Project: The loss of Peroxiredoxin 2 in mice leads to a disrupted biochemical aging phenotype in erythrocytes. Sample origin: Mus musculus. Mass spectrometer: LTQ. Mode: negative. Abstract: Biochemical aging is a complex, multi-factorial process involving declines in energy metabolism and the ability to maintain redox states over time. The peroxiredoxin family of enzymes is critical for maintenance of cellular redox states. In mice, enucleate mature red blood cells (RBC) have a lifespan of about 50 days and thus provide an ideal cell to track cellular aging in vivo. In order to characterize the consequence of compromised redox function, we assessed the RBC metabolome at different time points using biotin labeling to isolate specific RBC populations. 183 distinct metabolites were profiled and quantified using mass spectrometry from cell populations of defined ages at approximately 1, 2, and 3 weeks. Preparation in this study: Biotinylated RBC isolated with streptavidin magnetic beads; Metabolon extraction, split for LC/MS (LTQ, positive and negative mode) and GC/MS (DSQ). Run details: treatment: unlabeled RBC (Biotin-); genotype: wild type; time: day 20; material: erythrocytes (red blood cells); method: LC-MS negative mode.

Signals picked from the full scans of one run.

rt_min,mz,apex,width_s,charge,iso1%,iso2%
5.14,310.2,4.4e4,3,-,-,-
5.15,742.2,3.9e4,2,1,30,-
5.16,362.8,2.1e4,3,-,-,-
5.17,317.2,1.8e5,1,-,-,-
5.17,367.3,5.5e4,3,1,28,-
5.17,726.3,2.1e4,3,1,42,19
5.17,266.4,1.6e4,2,-,-,-
5.18,290.2,2.0e4,2,-,-,-
5.20,463.7,2.8e4,2,-,-,-
5.20,402.2,2.3e4,3,-,-,-
5.21,381.3,2.0e5,3,1,24,6
5.21,222.4,2.3e4,2,-,-,-
5.21,398.2,1.4e4,2,-,-,-
5.22,199.2,3.2e5,2,1,14,-
5.23,330.6,3.0e4,3,-,-,-
5.23,367.3,2.2e4,2,-,-,-
5.23,329.3,1.4e4,8,-,-,-
5.24,646.1,7.7e4,2,1,45,12
5.24,632.1,1.8e4,2,-,-,-
5.25,474.5,4.7e4,2,-,-,-
5.25,269.4,3.0e4,3,1,27,-
5.25,454.9,1.5e4,6,-,-,-
5.25,456.5,6.0e5,2,1,20,-
5.25,395.3,3.6e4,3,1,32,-
5.25,413.9,2.5e4,2,1,41,-
5.25,473.6,2.0e4,2,-,-,-
5.25,443.8,1.9e4,3,-,-,-
5.25,453.3,1.5e4,3,-,-,-
5.25,417.2,1.5e4,3,-,-,-
5.26,265.3,4.4e4,2,-,-,-
5.26,357.1,2.1e4,2,-,-,-
5.26,397.3,1.7e4,2,-,-,-
5.26,358.3,1.6e4,3,-,-,-
5.26,326.5,1.4e4,3,-,-,-
5.27,297.3,6.2e4,3,1,24,-
5.27,358.8,3.2e4,2,-,-,-
5.27,296.4,3.1e4,2,-,-,-
5.27,250.4,2.9e4,2,-,-,-
5.27,227.3,2.3e4,3,-,-,-
5.27,295.3,1.5e4,4,-,-,-
5.28,225.3,4.1e4,3,1,20,-
5.28,317.0,1.9e4,3,-,-,-
5.28,439.3,2.1e4,3,-,-,-
5.29,213.2,3.6e7,2,1,14,1
5.29,426.9,3.0e6,2,1,20,3
5.29,258.9,3.1e5,2,1,13,-
5.29,854.3,8.5e4,2,1,44,14
5.29,328.3,3.7e4,2,-,-,-
5.29,764.4,2.7e4,2,-,-,-
5.29,233.0,2.3e4,2,-,-,-
5.29,820.5,2.0e4,1,1,26,-
5.29,272.9,1.9e4,2,-,-,-
5.29,390.1,1.8e4,2,-,-,-
5.29,424.6,1.8e4,3,-,-,-
5.29,119.2,1.6e4,2,-,-,-
5.29,808.0,1.5e4,2,-,-,-
5.29,525.2,1.5e4,3,-,-,-
5.29,459.5,1.4e4,2,-,-,-
5.30,277.2,1.2e5,2,-,-,-
5.30,310.6,3.3e4,2,-,-,-
5.30,273.9,3.0e4,2,-,-,-
5.30,275.0,2.7e4,2,-,-,-
5.30,410.4,2.1e4,3,-,-,-
5.30,299.3,1.2e5,2,1,23,-
5.30,338.8,1.2e5,2,-,-,-
5.30,267.2,2.5e4,2,-,-,-
5.30,400.3,1.8e4,2,1,32,-
5.31,399.1,3.8e4,2,-,-,-
5.31,359.3,3.1e4,2,-,-,-
5.31,460.4,2.4e4,2,-,-,-
5.31,175.1,2.0e4,9,-,-,-
5.31,171.3,2.0e4,3,-,-,-
5.31,547.7,1.9e4,2,-,-,-
5.31,105.2,1.5e4,280,-,-,-
5.32,385.1,1.2e5,2,1,24,-
5.32,409.4,5.3e4,2,-,-,-
5.32,456.5,2.4e4,2,1,48,-
5.32,311.2,1.7e5,2,1,23,17
5.32,372.8,5.2e4,2,1,31,22
5.32,372.3,2.2e4,3,-,-,-
5.33,383.0,1.8e4,3,-,-,-
5.33,324.3,1.7e4,1,-,-,-
5.34,239.3,3.2e4,3,-,-,-
5.34,338.3,1.4e4,6,-,-,-
5.34,314.5,3.1e4,3,-,-,-
5.34,321.4,2.8e4,2,-,-,-
5.34,421.3,2.8e4,2,1,40,-
5.34,467.5,2.6e4,3,-,-,-
5.34,468.2,2.6e4,2,-,-,-
5.34,315.3,2.5e4,2,-,-,-
5.34,858.5,2.4e4,2,-,-,-
5.34,765.4,1.7e4,3,-,-,-
5.34,423.3,1.6e4,4,-,-,-
5.34,505.4,1.6e4,2,-,-,-
5.34,482.5,1.6e4,2,-,-,-
5.35,254.4,1.7e7,2,1,15,2
5.35,253.5,5.5e6,2,-,-,-
5.35,252.6,1.2e6,2,-,-,-
5.35,509.3,1.0e6,2,1,28,4
5.35,508.3,6.0e5,1,-,-,-
5.35,507.3,3.5e5,2,-,-,-
5.35,251.5,3.4e5,2,-,-,-
5.35,506.1,1.1e5,2,-,-,-
5.35,300.2,8.2e4,2,-,-,-
5.35,250.5,5.9e4,3,-,-,-
5.35,353.1,5.5e4,3,1,35,-
5.35,468.0,3.7e4,3,-,-,-
5.35,469.3,3.1e4,2,-,-,-
5.35,467.1,2.8e4,2,-,-,-
5.35,857.5,2.7e4,10,-,-,-
5.35,860.3,1.6e4,4,-,-,-
5.35,499.4,1.4e4,3,-,-,-
5.36,482.1,8.7e4,2,1,27,10
5.36,291.3,6.7e4,2,1,24,-
5.36,480.6,2.7e4,2,-,-,-
5.36,481.3,2.2e4,3,-,-,-
5.36,314.2,2.2e4,3,-,-,-
5.36,454.6,1.6e4,2,-,-,-
5.36,227.3,1.5e6,2,1,15,2
5.36,497.4,1.6e4,2,1,51,-
5.37,277.2,8.0e4,2,1,25,-
5.37,248.3,1.6e4,1,-,-,-
5.38,301.3,1.6e5,2,1,24,-
5.38,325.2,2.3e5,2,1,18,-
5.38,386.7,6.2e4,2,1,25,-
5.38,293.3,3.5e4,4,-,-,-
5.38,409.4,1.5e4,13,-,-,-
5.39,568.2,5.2e4,1,1,31,-
5.39,425.2,1.9e4,6,-,-,-
5.39,544.2,1.1e5,2,1,25,-
5.40,619.3,3.5e4,1,1,43,-
5.40,489.4,2.1e4,2,-,-,-
5.41,270.5,4.4e4,2,-,-,-
5.41,366.7,3.5e4,2,-,-,-
5.41,271.3,3.2e4,3,1,26,-
5.41,259.1,2.0e4,4,1,30,-
5.41,398.5,1.7e4,4,-,-,-
5.41,429.3,1.4e4,2,-,-,-
5.41,531.4,1.4e4,3,-,-,-
5.42,241.3,6.8e5,3,1,17,2
5.42,327.3,2.6e5,1,1,23,-
5.42,343.2,5.1e4,2,-,-,-
5.42,106.3,4.5e4,2,-,-,-
5.42,764.5,2.4e4,5,-,-,-
5.42,513.3,1.6e4,2,1,46,-
5.43,481.3,5.5e5,1,1,30,6
5.43,606.6,1.7e4,4,-,-,-
5.43,499.4,1.4e4,2,1,53,-
5.43,303.3,1.5e6,1,1,20,4
5.43,279.3,1.2e6,2,1,19,-
5.43,339.3,1.2e5,2,1,33,14
5.43,400.5,3.3e4,3,-,-,-
5.43,394.2,2.9e4,2,-,-,-
5.43,607.0,2.0e4,5,-,-,-
5.44,330.6,5.8e4,4,-,-,-
5.44,315.2,2.2e4,2,-,-,-
5.44,400.8,2.1e4,3,-,-,-
5.44,337.2,1.6e4,2,-,-,-
5.45,634.6,1.6e4,7,-,-,-
5.46,267.3,7.7e4,2,1,18,-
5.46,329.3,8.3e4,2,-,-,-
5.47,489.3,3.0e5,2,1,32,14
5.47,221.2,5.1e4,2,1,20,-
5.47,229.3,4.0e4,2,1,22,-
5.47,381.3,1.8e4,5,-,-,-
5.47,380.6,1.7e4,4,-,-,-
5.48,286.5,9.8e5,2,-,-,-
5.48,285.6,3.4e5,2,-,-,-
5.48,284.5,5.4e4,2,-,-,-
5.48,522.2,2.2e4,2,-,-,-
5.48,305.3,1.7e5,2,1,20,-
5.48,402.4,2.2e4,3,-,-,-
5.49,255.3,1.0e7,2,1,15,1
5.49,510.9,6.1e5,2,1,33,-
5.49,509.3,2.9e4,2,-,-,-
5.49,315.9,2.2e4,2,-,-,-
5.49,859.5,2.1e4,8,-,-,-
5.49,302.2,1.4e4,2,-,-,-
5.50,473.4,1.6e6,2,1,33,7
5.50,534.7,2.0e5,2,1,27,9
5.50,533.8,2.5e4,3,-,-,-
5.50,858.4,2.1e4,7,-,-,-
5.50,876.7,1.9e4,3,-,-,-
5.50,601.1,1.4e4,4,-,-,-
5.50,533.1,1.4e4,1,-,-,-
5.50,830.3,2.9e5,5,1,62,27
5.50,232.3,1.0e5,2,1,23,7
5.50,439.4,3.9e4,2,-,-,-
5.50,405.5,2.1e4,16,-,-,-
5.51,243.3,1.9e4,3,-,-,-
5.52,106.3,5.8e4,5,-,-,-
5.52,562.9,2.5e4,2,1,44,-
5.52,281.3,2.5e6,1,1,19,4
5.52,326.9,3.0e4,2,-,-,-
5.52,835.6,1.8e4,3,-,-,-
5.52,328.8,1.5e4,5,-,-,-
5.53,351.3,2.1e5,3,1,23,7
5.53,790.5,1.6e4,7,-,-,-
5.53,810.4,1.6e4,7,1,26,-
5.53,269.3,3.1e5,2,1,17,5
